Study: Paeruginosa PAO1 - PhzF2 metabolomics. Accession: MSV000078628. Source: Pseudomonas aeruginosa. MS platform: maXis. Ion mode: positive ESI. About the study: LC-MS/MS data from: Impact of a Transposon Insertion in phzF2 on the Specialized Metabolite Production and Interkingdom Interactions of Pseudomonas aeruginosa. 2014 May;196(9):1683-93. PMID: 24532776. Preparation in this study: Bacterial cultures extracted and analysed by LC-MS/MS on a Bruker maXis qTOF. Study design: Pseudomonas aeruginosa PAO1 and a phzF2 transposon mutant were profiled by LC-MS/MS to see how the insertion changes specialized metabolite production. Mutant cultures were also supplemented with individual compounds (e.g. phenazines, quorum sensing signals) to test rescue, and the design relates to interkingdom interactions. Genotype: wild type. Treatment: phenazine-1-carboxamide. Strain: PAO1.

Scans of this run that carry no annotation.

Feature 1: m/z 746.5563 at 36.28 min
95.0856:68 184.0732:668 185.0742:90 204.0891:64 226.9508:64 248.2415:80 265.2495:76 266.9361:61 267.2620:57 270.9797:92 308.2990:158 336.9320:125 359.1406:61 482.3427:59 605.5506:999 606.5557:699 606.6472:59 607.5563:113

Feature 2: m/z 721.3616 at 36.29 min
89.0630:79 102.1013:83 158.9621:136 164.0120:76 165.0910:121 166.1658:79 177.1132:163 182.0291:76 193.1169:87 225.0567:87 226.9518:144 291.2298:193 315.1022:76 377.2392:83 525.2292:999 526.2359:170 577.5146:83 578.5442:125

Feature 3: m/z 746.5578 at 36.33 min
121.1001:87 138.1370:58 158.9646:58 184.0744:585 185.0791:77 200.9503:116 247.2428:58 260.8888:60 265.2525:96 267.2680:101 308.2951:154 311.3153:55 341.3077:89 587.2485:55 605.5496:999 606.5528:592 607.5554:120 743.4445:55

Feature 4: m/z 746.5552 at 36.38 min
95.0854:95 147.0035:60 164.0170:69 184.0733:709 200.9520:123 226.9546:92 242.0213:75 247.2366:66 265.2558:333 267.2642:129 268.9732:63 270.9786:135 308.2972:135 310.3088:69 341.3070:92 605.5487:999 606.5532:743 607.5596:201

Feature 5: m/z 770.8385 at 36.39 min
120.9672:143 158.9631:102 164.0098:413 184.0748:999 185.0789:58 226.9531:569 294.9408:122 362.9259:97 363.9264:119 430.9153:92 605.5587:63 627.5468:97 627.8679:68 628.5360:105 631.5582:75 725.4975:70 726.5159:97 768.5667:148

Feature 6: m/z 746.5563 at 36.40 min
106.9513:62 109.1005:65 134.9978:96 184.0733:549 185.0783:75 200.9505:60 204.0916:96 265.2500:93 267.2628:88 270.9797:132 308.2944:215 311.3201:62 339.2878:60 605.4835:70 605.5499:999 606.5533:383 607.5628:142 608.5564:122

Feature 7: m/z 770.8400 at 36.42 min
120.9663:102 124.9974:76 133.0917:79 145.9999:82 158.9665:191 164.0100:643 184.0731:775 185.0754:82 226.9526:999 294.9439:152 362.9233:307 430.9130:191 498.9012:89 605.5557:79 606.5479:105 627.5304:82 725.5136:201 768.5555:139

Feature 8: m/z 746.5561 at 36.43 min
135.0007:55 135.1180:55 151.1501:65 184.0730:911 186.1267:57 200.9552:68 265.2496:112 267.2718:122 270.9725:104 308.2941:125 311.3084:81 313.2797:60 338.9704:78 341.3019:174 603.5412:81 605.5500:999 606.5538:505 607.5594:127

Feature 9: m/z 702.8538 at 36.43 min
158.9626:374 224.0626:109 225.0443:122 226.9512:999 294.9422:285 297.0851:146 298.0785:102 339.2910:285 355.0732:347 356.0674:143 358.0558:95 359.0280:207 361.0278:109 362.9280:262 371.1000:92 372.1082:102 429.0903:112 430.9156:109

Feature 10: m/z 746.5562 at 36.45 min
135.0024:82 135.1180:59 137.1363:61 184.0743:566 226.9531:80 265.2544:106 270.9794:66 309.3047:56 336.9264:80 339.2863:101 341.3056:85 343.3222:59 464.3122:89 604.5435:56 605.5494:999 606.5538:423 607.5584:235 608.5723:59

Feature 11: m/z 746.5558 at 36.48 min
82.0731:62 111.1223:43 161.1319:45 164.0085:74 184.0758:613 185.0770:105 226.9581:70 265.2496:66 270.9806:93 308.2961:89 336.9215:70 339.2896:105 341.3056:70 464.3063:54 482.3291:62 605.5494:999 606.5565:559 607.5504:118

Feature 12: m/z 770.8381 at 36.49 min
120.9669:150 158.9636:153 164.0092:511 184.0740:999 226.9530:872 227.9592:95 294.9406:217 362.9257:358 430.9235:92 498.8920:133 605.5428:90 627.5269:113 628.5287:81 631.5648:87 711.5211:78 726.4979:78 768.5529:98 768.5692:124
